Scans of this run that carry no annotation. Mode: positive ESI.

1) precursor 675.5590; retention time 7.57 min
59.0619 262
192.0949 91
218.1191 28
267.1194 31
284.2221 63
285.1318 79
303.2179 65
353.2429 18
413.2771 38
429.3771 116
563.3475 133
576.5035 90
615.2081 185
615.5057 69
617.1709 39
619.3916 139
640.6702 95
658.4562 160
658.5016 96
673.3160 24
675.5621 999

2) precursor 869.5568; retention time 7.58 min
184.0731 126
590.5772 14
601.5320 25
725.4863 21
725.5062 50
751.5306 21
752.5362 42
752.6400 36
762.5811 17
770.6438 40
782.5717 174
784.5769 256
784.6219 24
809.5864 37
809.6262 39
809.6712 14
810.5608 80
810.6104 119
811.6050 999
811.6691 76
811.7039 15
813.6266 13
821.6396 18
825.5976 16
837.6287 16
839.6176 39
866.8826 17
869.5660 606

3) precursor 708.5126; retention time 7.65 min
88.1135 7
383.1412 13
439.2008 41
495.2639 147
551.3307 220
567.5582 7
607.3899 284
663.4554 660
663.5223 8
667.2386 13
708.5095 999

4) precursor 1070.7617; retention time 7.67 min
495.2559 18
495.2729 10
551.3260 44
551.3486 25
607.3764 23
607.3959 93
663.4538 999
680.4851 323
680.5187 12
810.6483 13
813.6851 27
835.6692 27
1010.6226 130

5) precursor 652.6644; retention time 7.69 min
88.1126 223
262.1591 16
297.2731 99
311.2799 51
311.2943 132
565.5485 46
565.5729 137
652.6688 999

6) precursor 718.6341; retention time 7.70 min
100.1119 408
184.0738 999
185.0799 23
577.5457 41
641.2950 86

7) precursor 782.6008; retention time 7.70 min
184.0742 289
599.4915 23
641.5883 999
723.4854 19

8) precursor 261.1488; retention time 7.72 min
98.9744 999
99.9763 84
99.9851 70
140.0020 216
141.0037 300
141.0421 751
148.0805 51
149.0224 103
159.9704 178
160.0007 160
160.0325 213
189.1317 58
200.9673 179
201.0573 199
201.0947 299

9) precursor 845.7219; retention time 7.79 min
184.0730 212
465.3474 15
662.5632 12
683.6398 25
758.5690 96
785.5737 11
786.5490 65
786.5874 34
787.6018 235
787.6691 999
845.7166 228

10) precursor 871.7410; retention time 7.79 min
184.0730 145
795.6841 12
812.5620 27
813.6841 999
871.7357 196

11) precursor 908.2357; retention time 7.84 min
207.0315 6
223.0634 13
266.9987 22
281.0511 53
297.0834 16
341.0174 60
355.0692 178
371.1012 187
415.0406 7
429.0879 100
445.1196 119
490.3482 5
503.1065 17
519.1453 12
521.1251 10
835.6625 7
908.2373 999

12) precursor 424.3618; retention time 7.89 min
88.1111 52
89.0614 127
133.0855 278
149.0284 90
151.1024 23
177.1145 37
239.1495 999
256.1195 15
337.2177 102
389.3296 55
407.3388 604
424.3677 897

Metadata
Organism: Rattus norvegicus
Treatment: untrained control
Method: RP LC-QTOF
Time: 4 week of age
Sex: Male
Material: plasma
Strain: low capacity runner (LCR)
Study: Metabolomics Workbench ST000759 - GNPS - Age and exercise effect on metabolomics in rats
